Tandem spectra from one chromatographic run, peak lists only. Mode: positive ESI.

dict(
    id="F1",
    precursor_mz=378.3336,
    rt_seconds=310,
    peaks={145.045: 0.236, 218.203: 0.252, 236.013: 0.386, 260.819: 0.260, 276.839: 0.189, 297.153: 0.181, 355.745: 0.276, 363.322: 0.291, 376.447: 0.260, 378.338: 1.000}
)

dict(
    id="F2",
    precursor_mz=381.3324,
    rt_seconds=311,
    peaks={127.032: 0.051, 128.996: 0.036, 129.048: 0.039, 237.996: 0.048, 322.111: 0.044, 347.283: 0.034, 364.319: 0.051, 365.318: 0.054, 379.340: 0.038, 381.331: 1.000}
)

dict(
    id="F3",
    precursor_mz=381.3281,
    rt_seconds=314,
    peaks={80.942: 0.036, 145.039: 0.037, 291.158: 0.035, 294.869: 0.043, 338.933: 0.038, 354.150: 0.047, 363.327: 0.172, 364.327: 0.033, 379.242: 0.030, 381.329: 1.000}
)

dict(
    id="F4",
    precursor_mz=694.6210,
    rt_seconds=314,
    peaks={184.889: 0.264, 216.926: 0.354, 298.874: 0.300, 487.997: 0.345, 525.268: 0.336, 536.295: 0.264, 554.163: 0.300, 571.995: 0.364, 676.617: 0.254, 694.621: 1.000}
)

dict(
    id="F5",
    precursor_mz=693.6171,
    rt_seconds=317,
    peaks={236.891: 0.108, 254.828: 0.105, 522.936: 0.105, 615.409: 0.105, 631.406: 0.095, 647.496: 0.115, 675.619: 0.321, 690.460: 0.112, 691.410: 0.128, 693.616: 1.000}
)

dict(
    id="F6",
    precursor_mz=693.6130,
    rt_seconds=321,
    peaks={158.966: 0.064, 159.029: 0.083, 234.965: 0.066, 311.290: 0.064, 440.320: 0.100, 449.830: 0.070, 525.285: 0.068, 525.417: 0.068, 675.280: 0.089, 693.616: 1.000}
)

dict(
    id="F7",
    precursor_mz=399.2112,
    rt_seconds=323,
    peaks={80.947: 0.144, 82.941: 0.119, 198.860: 0.152, 267.265: 0.095, 276.082: 0.098, 375.763: 0.098, 377.005: 0.093, 379.313: 0.294, 381.320: 0.095, 399.211: 1.000}
)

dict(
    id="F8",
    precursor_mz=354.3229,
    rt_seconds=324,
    peaks={76.028: 0.119, 89.042: 0.152, 99.061: 0.191, 295.282: 0.199, 310.314: 0.133, 313.262: 0.157, 313.298: 0.315, 331.303: 1.000, 332.310: 0.265, 354.327: 0.260}
)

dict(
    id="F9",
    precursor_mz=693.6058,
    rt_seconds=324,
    peaks={311.311: 0.070, 323.241: 0.087, 367.225: 0.070, 430.748: 0.094, 519.226: 0.085, 675.602: 0.134, 676.616: 0.085, 690.544: 0.070, 691.475: 0.107, 693.611: 1.000}
)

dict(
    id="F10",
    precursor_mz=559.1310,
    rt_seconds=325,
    peaks={225.051: 0.020, 226.045: 0.016, 268.981: 0.015, 299.083: 0.026, 362.048: 0.017, 371.089: 0.014, 373.097: 0.016, 374.099: 0.029, 514.003: 0.018, 559.132: 1.000}
)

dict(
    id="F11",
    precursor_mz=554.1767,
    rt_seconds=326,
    peaks={207.034: 0.257, 223.066: 1.000, 297.082: 0.253, 299.065: 0.466, 355.070: 0.665, 357.062: 0.428, 371.103: 0.880, 373.098: 0.301, 551.630: 0.842, 552.637: 0.733}
)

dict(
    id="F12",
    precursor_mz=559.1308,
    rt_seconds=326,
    peaks={244.844: 0.014, 297.081: 0.012, 301.201: 0.014, 372.098: 0.036, 374.108: 0.017, 375.126: 0.012, 388.204: 0.011, 544.472: 0.013, 548.568: 0.013, 559.131: 1.000}
)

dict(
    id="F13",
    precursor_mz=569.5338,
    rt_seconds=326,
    peaks={123.119: 0.090, 242.845: 0.108, 256.098: 0.102, 282.270: 0.092, 309.335: 0.082, 328.342: 0.147, 477.699: 0.078, 566.562: 0.141, 566.599: 0.114, 569.530: 1.000}
)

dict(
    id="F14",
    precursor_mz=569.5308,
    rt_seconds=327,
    peaks={184.894: 0.099, 282.279: 0.155, 299.318: 0.111, 328.343: 0.155, 376.108: 0.105, 415.708: 0.111, 551.823: 0.102, 566.562: 0.143, 567.569: 0.120, 569.538: 1.000}
)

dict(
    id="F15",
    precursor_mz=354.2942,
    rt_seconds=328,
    peaks={75.025: 0.214, 99.062: 0.289, 114.076: 0.135, 117.072: 0.283, 131.088: 0.242, 295.283: 0.176, 296.287: 0.157, 313.290: 0.327, 331.305: 1.000, 332.309: 0.283}
)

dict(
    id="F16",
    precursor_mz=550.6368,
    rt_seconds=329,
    peaks={166.130: 0.083, 321.103: 0.101, 325.146: 0.071, 339.040: 0.076, 355.072: 0.074, 371.098: 0.080, 406.330: 0.090, 424.325: 0.076, 442.283: 0.106, 550.631: 1.000}
)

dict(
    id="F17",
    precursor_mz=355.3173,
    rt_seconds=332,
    peaks={77.005: 0.189, 101.043: 0.211, 113.079: 0.115, 117.070: 0.182, 147.084: 0.163, 251.290: 0.131, 313.293: 0.233, 314.298: 0.141, 331.304: 1.000, 332.310: 0.355}
)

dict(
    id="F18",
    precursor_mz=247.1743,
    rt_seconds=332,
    peaks={111.028: 0.068, 124.088: 1.000, 125.090: 0.086, 149.090: 0.107, 185.047: 0.088, 189.109: 0.135, 196.151: 0.083, 212.143: 0.086, 221.152: 0.109, 247.176: 0.197}
)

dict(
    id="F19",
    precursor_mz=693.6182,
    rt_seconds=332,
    peaks={268.844: 0.125, 439.324: 0.127, 446.715: 0.100, 519.273: 0.095, 525.408: 0.106, 526.915: 0.089, 665.502: 0.089, 675.668: 0.108, 678.648: 0.103, 693.614: 1.000}
)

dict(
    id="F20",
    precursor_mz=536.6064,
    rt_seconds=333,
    peaks={193.086: 0.099, 281.297: 0.094, 283.257: 0.078, 299.305: 0.107, 346.781: 0.096, 454.699: 0.080, 487.905: 0.078, 497.278: 0.147, 534.347: 0.080, 536.612: 1.000}
)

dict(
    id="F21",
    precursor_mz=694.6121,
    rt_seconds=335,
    peaks={141.130: 0.094, 409.178: 0.097, 484.443: 0.107, 526.411: 0.175, 630.151: 0.097, 675.604: 0.470, 676.612: 0.316, 677.588: 0.097, 692.468: 0.097, 694.616: 1.000}
)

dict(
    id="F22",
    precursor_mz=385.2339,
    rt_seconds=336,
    peaks={97.099: 0.122, 100.074: 0.115, 135.041: 0.135, 140.901: 0.158, 313.154: 0.151, 338.348: 0.174, 339.341: 0.115, 383.275: 0.099, 383.335: 0.332, 385.238: 1.000}
)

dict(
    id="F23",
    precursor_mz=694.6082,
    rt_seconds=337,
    peaks={164.081: 0.065, 292.786: 0.063, 526.131: 0.069, 532.669: 0.067, 675.593: 0.146, 675.619: 0.168, 676.591: 0.125, 677.598: 0.140, 678.594: 0.093, 694.618: 1.000}
)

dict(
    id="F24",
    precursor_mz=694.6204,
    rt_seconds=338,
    peaks={165.929: 0.166, 439.316: 0.297, 637.354: 0.107, 656.927: 0.098, 657.485: 0.101, 675.608: 0.445, 677.590: 0.157, 691.393: 0.101, 691.458: 0.122, 694.618: 1.000}
)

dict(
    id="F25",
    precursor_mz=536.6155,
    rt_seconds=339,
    peaks={184.882: 0.083, 267.119: 0.080, 272.801: 0.083, 282.314: 0.073, 284.328: 0.090, 311.306: 0.109, 381.324: 0.099, 461.240: 0.099, 489.797: 0.083, 536.612: 1.000}
)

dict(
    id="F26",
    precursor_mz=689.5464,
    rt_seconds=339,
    peaks={121.010: 0.358, 137.058: 0.389, 185.885: 0.379, 266.999: 0.400, 278.815: 0.421, 366.777: 0.484, 524.413: 0.674, 675.617: 1.000, 686.440: 0.600, 687.047: 0.411}
)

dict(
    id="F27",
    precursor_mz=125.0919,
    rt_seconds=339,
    peaks={83.062: 0.348, 115.963: 0.574, 116.974: 0.330, 125.091: 1.000}
)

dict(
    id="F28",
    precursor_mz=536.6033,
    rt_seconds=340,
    peaks={216.924: 0.765, 282.283: 0.784, 293.121: 0.647, 299.309: 1.000, 361.078: 0.941, 365.789: 0.627, 380.776: 1.000, 477.811: 0.706, 483.291: 0.960, 489.815: 0.647}
)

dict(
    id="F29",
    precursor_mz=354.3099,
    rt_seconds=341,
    peaks={99.060: 0.215, 111.060: 0.232, 117.076: 0.276, 131.086: 0.182, 143.958: 0.168, 147.083: 0.192, 295.283: 0.411, 313.289: 0.384, 331.304: 1.000, 332.303: 0.549}
)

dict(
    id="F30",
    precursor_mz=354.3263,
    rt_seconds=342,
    peaks={95.015: 0.080, 99.062: 0.082, 113.079: 0.104, 118.077: 0.061, 131.087: 0.136, 313.294: 0.257, 314.295: 0.058, 331.304: 1.000, 332.308: 0.067, 349.321: 0.060}
)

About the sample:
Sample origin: Homo sapiens
Mass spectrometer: maXis
Run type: standard
Study: DrugMetabolism
Keywords: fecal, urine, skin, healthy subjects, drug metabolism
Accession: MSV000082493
